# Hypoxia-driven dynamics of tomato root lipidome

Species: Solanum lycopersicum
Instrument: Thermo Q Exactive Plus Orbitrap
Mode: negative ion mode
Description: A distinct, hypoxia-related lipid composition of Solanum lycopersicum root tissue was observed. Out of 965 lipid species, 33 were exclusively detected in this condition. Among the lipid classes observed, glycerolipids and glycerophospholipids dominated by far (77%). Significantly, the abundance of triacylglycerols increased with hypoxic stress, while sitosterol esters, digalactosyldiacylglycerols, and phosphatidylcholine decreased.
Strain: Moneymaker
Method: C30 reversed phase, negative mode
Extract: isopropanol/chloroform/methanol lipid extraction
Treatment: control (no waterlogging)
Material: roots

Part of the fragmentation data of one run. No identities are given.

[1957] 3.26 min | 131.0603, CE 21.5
85.064	35
87.044	78
98.938	19
99.924	95
113.023	14
113.883	12
113.925	341
131.060	999

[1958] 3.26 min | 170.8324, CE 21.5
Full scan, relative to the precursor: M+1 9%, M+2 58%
77.911	43
115.919	54
127.075	684
127.111	102
142.051	43
170.832	999

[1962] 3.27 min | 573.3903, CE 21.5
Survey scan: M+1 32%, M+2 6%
57.042	57
163.032	23
224.069	21
288.293	314
513.369	999

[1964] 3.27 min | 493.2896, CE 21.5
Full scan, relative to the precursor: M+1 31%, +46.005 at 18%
163.033	999
493.290	103

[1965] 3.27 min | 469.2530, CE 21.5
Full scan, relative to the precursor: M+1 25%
68.994	43
112.984	417
131.060	77
162.026	22
163.033	477
337.218	30
451.244	13
469.248	999

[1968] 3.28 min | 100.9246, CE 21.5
70.898	70
100.925	999

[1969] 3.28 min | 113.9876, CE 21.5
68.994	999
69.998	922
97.930	600
113.987	164

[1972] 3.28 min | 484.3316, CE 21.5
112.984	66
131.061	25
163.033	27
196.037	74
214.048	39
287.286	999
288.293	112
351.196	28
352.200	82
471.774	21
484.331	868

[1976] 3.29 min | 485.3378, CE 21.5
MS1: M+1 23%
53.928	52
196.037	80
214.048	22
288.293	999
485.338	909

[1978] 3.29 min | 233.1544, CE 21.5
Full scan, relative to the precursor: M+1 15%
61.911	6
83.049	9
129.018	11
159.066	9
163.033	16
163.802	7
205.043	9
233.154	999

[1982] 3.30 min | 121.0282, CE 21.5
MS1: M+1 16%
57.636	15
69.869	48
69.873	112
94.028	33
121.028	999

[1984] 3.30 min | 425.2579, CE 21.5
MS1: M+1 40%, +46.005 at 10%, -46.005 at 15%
163.032	23
201.078	7
221.777	6
285.086	7
425.258	999

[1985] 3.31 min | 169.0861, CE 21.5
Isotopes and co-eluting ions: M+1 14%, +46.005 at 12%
69.017	222
69.021	596
71.049	88
91.040	28
97.064	35
123.080	43
125.060	79
125.096	999
169.086	400

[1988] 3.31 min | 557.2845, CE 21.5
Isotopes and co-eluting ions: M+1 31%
70.053	109
70.058	65
112.984	21
163.033	999
219.059	367
288.293	53
393.243	61
497.335	49

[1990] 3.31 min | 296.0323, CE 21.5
59.936	13
62.991	11
97.044	13
106.019	11
171.101	15
172.131	12
195.139	30
200.856	14
249.223	16
277.217	47
278.221	33
296.032	999

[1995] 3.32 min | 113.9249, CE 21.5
68.994	202
69.998	197
70.028	7
71.004	36
97.930	129
113.925	999

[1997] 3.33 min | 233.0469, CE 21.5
83.049	18
99.007	18
129.018	12
159.066	17
163.033	29
188.942	18
205.043	13
233.047	999

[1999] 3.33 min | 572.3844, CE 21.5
56.930	61
112.984	57
163.033	32
224.069	26
234.070	20
287.286	288
288.293	69
512.362	999
513.369	290

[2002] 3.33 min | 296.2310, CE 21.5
130.124	13
153.965	13
278.220	19
292.007	15
296.231	999

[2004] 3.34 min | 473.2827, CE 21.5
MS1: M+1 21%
53.055	11
90.876	10
112.984	33
115.878	9
163.033	24
196.023	12
222.869	10
353.214	12
473.281	999

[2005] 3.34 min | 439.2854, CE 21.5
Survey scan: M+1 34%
69.056	132
69.061	27
91.045	6
112.984	19
163.032	18
325.059	18
439.285	999

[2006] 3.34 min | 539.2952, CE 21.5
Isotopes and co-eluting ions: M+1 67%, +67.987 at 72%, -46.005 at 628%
117.961	93
163.033	999
211.906	84
394.134	88
459.289	109
493.289	300

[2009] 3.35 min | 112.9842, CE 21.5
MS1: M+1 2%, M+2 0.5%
68.994	999
112.984	99

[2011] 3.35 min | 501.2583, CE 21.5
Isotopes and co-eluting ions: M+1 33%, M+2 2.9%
163.033	999
501.258	71

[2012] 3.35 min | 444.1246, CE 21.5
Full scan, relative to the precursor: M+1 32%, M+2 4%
99.924	557
100.932	149
115.919	315
144.922	422
399.127	999
400.132	61

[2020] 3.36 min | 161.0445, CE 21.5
99.924	210
100.924	23
100.932	42
101.933	58
102.931	404
102.937	58
115.919	171
116.919	157
116.927	292
117.917	999
118.925	41
142.924	118
161.045	20

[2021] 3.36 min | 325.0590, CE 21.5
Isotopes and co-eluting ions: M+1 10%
100.933	15
115.919	24
116.927	75
116.959	14
141.071	13
162.025	278
163.032	144
307.225	21
325.059	999

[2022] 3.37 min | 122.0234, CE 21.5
70.010	38
71.936	38
94.028	308
122.024	999

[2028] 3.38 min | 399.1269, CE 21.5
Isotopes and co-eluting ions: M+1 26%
100.933	10
115.919	23
163.032	9
381.117	19
399.127	999

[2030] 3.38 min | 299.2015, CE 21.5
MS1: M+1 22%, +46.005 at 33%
75.007	6
299.202	999
